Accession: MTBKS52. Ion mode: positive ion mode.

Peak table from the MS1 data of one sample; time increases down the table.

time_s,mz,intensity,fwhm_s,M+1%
794,158.968,3.0e1,4,-
794,154.969,2.0e1,5,-
794,137.966,1.3e1,8,-
794,141.987,3.4e1,11,-
794,141.961,3.2e1,13,-
794,165.994,2.1e1,7,-
794,142.992,1.5e1,4,-
794,100.013,1.4e1,8,-
797,117.964,1.8e1,3,-
797,144.989,1.3e1,5,-
798,100.014,1.4e1,5,-
799,223.994,2.3e1,10,-
799,142.994,1.6e1,10,-
799,128.954,1.2e1,12,-
799,531.408,1.1e1,6,-
799,570.451,1.1e1,7,-
800,112.520,3.3e1,27,-
800,117.967,1.3e1,5,-
800,140.954,9.9e0,7,-
800,101.073,1.9e1,6,-
800,284.925,1.4e1,4,-
802,243.890,2.6e1,3,-
802,137.966,1.5e1,3,-
802,125.966,1.0e1,4,-
803,241.895,2.0e1,2,-
803,261.225,1.7e1,3,-
803,284.919,1.5e1,4,-
803,482.414,1.3e1,5,-
805,337.279,2.8e1,8,-
805,154.979,2.2e1,5,-
805,156.996,1.5e1,3,-
805,465.268,1.4e1,4,-
805,335.275,1.3e1,4,-
806,113.968,2.4e1,20,-
806,447.263,1.5e1,5,-
806,117.965,1.2e1,5,-
807,125.970,9.2e0,8,-
808,491.284,2.3e1,5,-
808,340.357,1.4e1,6,-
808,101.508,1.0e1,6,-
809,417.247,1.3e1,8,-
809,128.953,1.0e1,6,-
810,137.969,1.6e1,8,-
810,465.270,2.2e1,3,-
811,113.016,3.0e1,19,-
811,539.195,1.3e1,3,-
811,140.999,3.3e1,32,-
811,112.519,2.9e1,4,-
811,447.261,1.7e1,5,-
812,110.020,3.4e1,51,-
812,143.964,4.9e1,31,-
812,158.967,3.2e1,5,-
812,223.994,2.6e1,11,-
812,144.978,1.3e1,4,-
812,124.959,1.1e1,6,-
812,109.522,1.0e1,9,-
813,336.325,1.8e1,6,-
813,509.297,1.8e1,4,-
813,140.957,1.2e1,3,-
813,182.970,3.9e1,4,-
813,101.012,1.1e1,10,-
814,223.999,3.3e1,7,-
814,634.428,1.5e1,5,-
815,633.418,2.0e1,5,-
815,438.393,1.1e1,6,-
815,615.413,1.1e1,5,-
815,142.997,2.2e1,3,-
815,599.406,2.0e1,3,-
816,465.264,2.7e1,11,-
816,165.993,2.5e1,18,-
816,100.013,1.8e1,16,-
816,241.889,2.3e1,3,-
816,125.971,1.4e1,4,-
817,491.285,2.3e1,8,-
818,245.890,1.8e1,5,-
818,539.196,1.6e1,5,-
819,115.968,3.3e1,85,-
819,137.970,1.1e1,5,-
819,137.965,1.5e1,6,-
819,483.275,1.2e1,5,-
820,337.282,3.1e1,8,-
821,145.959,2.4e1,23,-
821,223.994,3.4e1,4,-
821,491.277,1.8e1,5,-
821,144.988,1.5e1,7,-
821,399.314,1.5e1,3,-
821,101.510,1.4e1,3,-
821,443.344,1.1e1,5,-
822,182.968,4.0e1,6,-
822,142.994,2.1e1,13,-
823,165.989,2.3e1,6,-
823,158.963,1.8e1,6,-
823,154.974,2.1e1,6,-
823,270.098,1.0e1,4,-
825,186.982,3.5e1,14,-
825,447.259,1.4e1,5,-
825,539.203,1.3e1,5,-
825,158.000,1.1e1,4,-
826,223.995,3.1e1,5,-
826,336.330,2.7e1,4,-
826,617.419,1.5e1,6,-
826,141.987,4.7e1,4,-
827,128.955,1.4e1,2,-
827,245.887,1.2e1,4,-
827,117.962,1.7e1,3,-
827,137.968,1.2e1,7,-
828,112.518,3.5e1,16,-
828,512.427,1.6e1,4,-
829,417.254,1.8e1,7,-
829,182.197,1.2e1,8,-
829,154.969,1.6e1,3,-
829,617.432,1.6e1,6,-
829,337.283,1.5e1,7,-
829,599.408,1.4e1,5,-
829,443.338,1.1e1,4,-
830,158.967,2.1e1,9,-
830,153.963,1.1e1,7,-
831,141.000,4.0e1,5,-
831,243.889,3.7e1,14,-
831,452.392,1.4e1,4,-
831,429.326,1.2e1,6,-
831,286.917,1.0e1,4,-
832,141.964,3.6e1,12,-
832,101.072,1.9e1,29,-
832,156.998,1.6e1,5,-
832,385.290,1.1e1,4,-
832,117.966,9.6e0,4,-
832,125.967,1.3e1,4,-
833,141.987,3.9e1,6,-
833,223.992,3.5e1,9,-
834,128.955,1.3e1,5,-
835,243.888,3.9e1,5,-
835,614.493,1.3e1,6,-
835,408.370,1.0e1,5,-
836,182.965,4.7e1,4,-
836,144.986,1.6e1,6,-
836,165.990,2.2e1,7,-
837,158.968,2.9e1,5,-
837,658.509,1.2e1,9,-
837,241.891,2.7e1,13,-
837,245.886,2.0e1,20,-
837,178.994,1.0e1,4,-
838,186.986,3.8e1,4,-
839,182.972,4.6e1,11,-
839,110.020,3.3e1,21,-
839,113.968,2.5e1,14,-
840,665.422,2.3e1,4,-
840,639.169,1.0e1,2,-
840,383.263,2.4e1,5,-
840,649.409,1.9e1,3,-
840,317.219,1.8e1,3,-
840,337.283,1.2e1,6,-
840,137.963,1.0e1,5,-
841,633.425,4.9e1,3,65
841,616.415,4.5e1,5,-
841,618.427,3.5e1,3,-
841,573.399,1.2e1,4,-
841,185.995,1.0e1,7,-
841,141.990,4.3e1,5,-
842,570.459,1.4e1,4,-
843,145.961,3.1e1,13,-
843,165.997,1.6e1,4,-
843,452.421,1.3e1,3,-
844,113.965,2.2e1,7,-
844,114.017,1.5e1,6,-
845,165.992,1.9e1,7,-
845,746.572,1.7e1,5,-
845,243.890,4.6e1,7,-
845,140.963,1.3e1,6,-
845,101.010,1.2e1,9,-
846,443.342,1.2e1,6,-
847,141.987,4.2e1,6,-
847,141.001,4.0e1,12,-
847,178.993,1.3e1,4,-
847,256.920,1.0e1,5,-
848,746.581,1.4e1,5,-
848,352.324,4.1e1,7,33
848,100.014,1.8e1,37,-
848,138.984,1.3e1,4,-
849,145.960,2.3e1,3,-
849,333.153,3.2e1,4,-
849,158.970,1.9e1,7,-
849,332.152,1.7e1,4,-
850,261.228,2.1e1,4,-
850,658.517,1.1e1,5,-
850,618.435,1.1e1,6,-
850,524.524,1.0e1,6,-
851,600.429,2.3e1,4,-
851,144.985,1.4e1,6,-
851,313.911,1.1e1,8,-
851,496.453,1.0e1,3,-
851,243.891,4.1e1,5,-
851,113.965,2.5e1,9,-
852,125.974,1.1e1,8,-
852,117.962,1.0e1,8,-
853,113.970,2.2e1,10,-
853,284.915,1.7e1,3,-
853,146.986,1.0e1,5,-
853,385.193,2.3e1,4,-
853,590.565,1.1e1,5,-
854,384.194,4.9e1,6,-
854,271.093,2.6e1,6,-
854,813.407,2.1e1,5,52
854,385.702,9.2e0,6,-
854,223.993,3.1e1,3,-
854,707.497,1.0e1,3,-
854,467.269,1.0e1,6,-
855,382.255,3.3e1,4,-
855,665.422,2.4e1,4,-
855,165.990,2.1e1,4,-
856,381.248,3.1e1,6,-
856,290.612,1.2e1,5,-
857,632.423,2.2e1,7,-
857,181.124,2.2e1,6,-
857,554.575,1.0e1,6,-
857,245.228,2.9e1,4,-
857,433.247,2.3e1,4,-
857,401.284,1.5e1,2,-
857,674.461,1.2e1,5,-
857,452.419,1.1e1,4,-
857,618.607,1.0e1,4,-
858,526.426,1.4e1,6,-
858,409.279,1.1e1,4,-
858,483.273,1.0e1,5,-
858,598.405,3.8e1,3,-
858,365.252,2.7e1,4,-
858,631.401,2.6e1,5,-
858,221.159,1.0e1,6,-
858,128.955,1.0e1,10,-
859,539.192,4.9e1,4,-
859,466.266,3.7e1,7,-
859,186.985,3.5e1,10,-
859,635.421,3.4e1,4,-
859,649.419,3.4e1,7,-
859,167.112,2.4e1,4,-
859,398.253,1.7e1,8,-
859,565.401,1.7e1,2,-
859,395.255,1.6e1,4,-
859,651.434,1.2e1,6,-
860,241.890,2.4e1,16,-
860,537.196,2.4e1,7,-
860,592.601,1.2e1,3,-
860,578.192,1.0e1,7,-
860,115.970,2.5e1,9,-
861,145.961,2.8e1,10,-
861,480.465,1.3e1,6,-
861,312.263,1.3e1,4,-
862,541.190,2.5e1,5,-
862,113.968,2.1e1,11,-
862,138.987,1.4e1,4,-
862,112.517,3.1e1,4,-
862,101.073,2.5e1,9,-
862,483.278,2.0e1,9,-
862,271.100,1.9e1,8,-
862,482.408,1.6e1,5,-
862,487.371,1.2e1,6,-
863,290.613,1.9e1,11,47
863,564.556,1.0e1,7,-
863,141.001,4.3e1,3,-
863,492.456,1.2e1,9,-
864,110.518,1.1e1,4,-
864,537.189,1.9e1,7,-
865,466.432,1.3e1,5,-
865,568.573,1.2e1,2,-
865,578.196,1.4e1,4,-
865,128.956,1.3e1,4,-
866,506.477,1.1e1,7,-
866,286.918,1.0e1,6,-
866,641.131,9.8e0,4,-
866,125.973,9.2e0,4,-
866,616.429,2.6e1,7,-
866,271.096,2.1e1,6,-
866,580.592,1.0e1,2,-
866,592.591,1.0e1,4,-
866,542.191,1.0e1,8,-
867,165.994,1.7e1,3,-
867,506.253,1.2e1,3,-
867,617.434,3.7e1,4,-
867,186.979,3.0e1,4,-
867,142.996,2.5e1,18,-
867,540.205,2.2e1,13,-
867,137.969,1.4e1,7,-
868,540.196,2.7e1,9,-
868,601.435,2.2e1,3,-
868,596.624,1.0e1,4,-
868,634.426,1.0e1,4,-
868,244.896,1.0e1,3,-
869,145.957,2.4e1,6,-
869,618.424,1.2e1,3,-
869,352.329,1.2e1,4,-
869,448.259,5.1e1,21,-
869,284.914,1.8e1,5,-
870,367.195,2.5e1,3,-
870,141.987,4.9e1,4,-
870,100.013,1.8e1,16,-
870,494.467,1.1e1,3,-
871,137.967,1.6e1,8,-
871,578.200,1.4e1,6,-
871,582.602,1.0e1,7,-
872,158.965,1.9e1,7,-
872,615.424,1.4e1,3,-
872,522.505,1.1e1,4,-
872,550.546,1.1e1,8,-
872,156.996,9.7e0,4,-
873,548.513,1.5e1,3,-
874,113.018,4.6e1,59,-
874,483.273,2.1e1,3,-
874,506.265,1.4e1,4,-
874,140.960,1.4e1,6,-
874,576.553,1.2e1,4,-
874,536.198,1.0e1,2,-
874,638.443,1.9e1,5,-
875,492.450,1.7e1,3,-
875,600.429,1.6e1,5,-
875,594.599,1.0e1,4,-
875,241.890,3.1e1,10,-
876,537.186,2.1e1,4,-
876,145.959,2.5e1,6,-
876,338.348,1.6e1,7,-
876,578.563,1.5e1,8,-
877,286.910,1.0e1,3,-
877,270.603,1.8e1,4,-
877,534.504,1.1e1,5,-
878,271.101,2.7e1,13,-
878,580.576,1.3e1,4,-
878,453.794,1.3e1,6,-
878,581.589,1.1e1,4,-
878,141.987,3.7e1,7,-
878,483.281,2.2e1,9,-
878,158.970,1.9e1,4,-
878,138.986,1.8e1,3,-
878,538.184,1.2e1,6,-
879,144.989,1.3e1,7,-
879,541.193,4.1e1,14,-
879,141.963,3.3e1,9,-
879,508.500,1.8e1,6,-
879,290.614,1.8e1,7,-
879,449.279,1.7e1,4,-
879,101.011,1.2e1,22,-
879,636.652,1.2e1,5,-
879,117.964,1.2e1,13,-
880,565.413,3.1e1,6,55
880,550.536,1.4e1,5,-
880,654.347,4.0e1,3,-
880,634.435,3.4e1,4,-
880,659.291,2.2e1,6,-
880,382.256,2.0e1,5,-
880,367.273,1.9e1,6,-
880,510.511,1.9e1,9,-
880,496.487,1.6e1,5,-
880,606.603,1.4e1,6,-
881,657.432,4.5e1,4,-
881,581.411,2.9e1,5,-
881,582.422,2.6e1,4,-
881,610.636,1.2e1,10,-
881,478.456,1.1e1,6,-
881,633.426,4.2e1,5,-
881,367.265,2.5e1,4,-
881,271.096,2.3e1,7,-
881,537.196,2.0e1,6,-
881,636.296,1.9e1,4,-
881,581.399,1.7e1,5,-
881,381.246,1.5e1,3,-
882,313.271,3.2e1,5,-
882,634.645,1.7e1,7,-
882,649.420,1.4e1,4,-
882,182.190,1.1e1,9,-
882,506.464,1.6e1,5,-
882,526.545,1.4e1,5,-
882,662.661,1.2e1,5,-
882,536.188,1.0e1,5,-
883,243.889,4.9e1,5,-
883,158.967,1.9e1,8,-
883,494.478,1.8e1,6,-
883,550.552,1.5e1,6,-
883,101.507,9.8e0,3,-
883,506.259,1.9e1,4,-
883,302.983,1.5e1,5,-
883,532.501,1.4e1,4,-
883,137.971,1.1e1,3,-
883,291.613,1.0e1,6,-
884,186.983,3.6e1,8,-
884,524.521,1.6e1,7,-
884,380.342,1.0e1,4,-
884,182.969,4.8e1,36,-
884,313.912,2.3e1,9,-
885,448.256,4.9e1,10,-
885,101.073,3.3e1,10,-
885,620.612,1.8e1,8,-
885,433.235,1.4e1,3,-
886,541.197,2.8e1,5,-
886,313.278,2.6e1,7,-
886,142.998,2.2e1,10,-
886,578.577,1.7e1,4,-
886,498.511,1.3e1,5,-
886,357.271,1.0e1,3,-
886,564.554,2.0e1,8,-
886,546.513,1.6e1,3,-
886,636.664,1.3e1,5,-
886,453.795,1.2e1,5,-
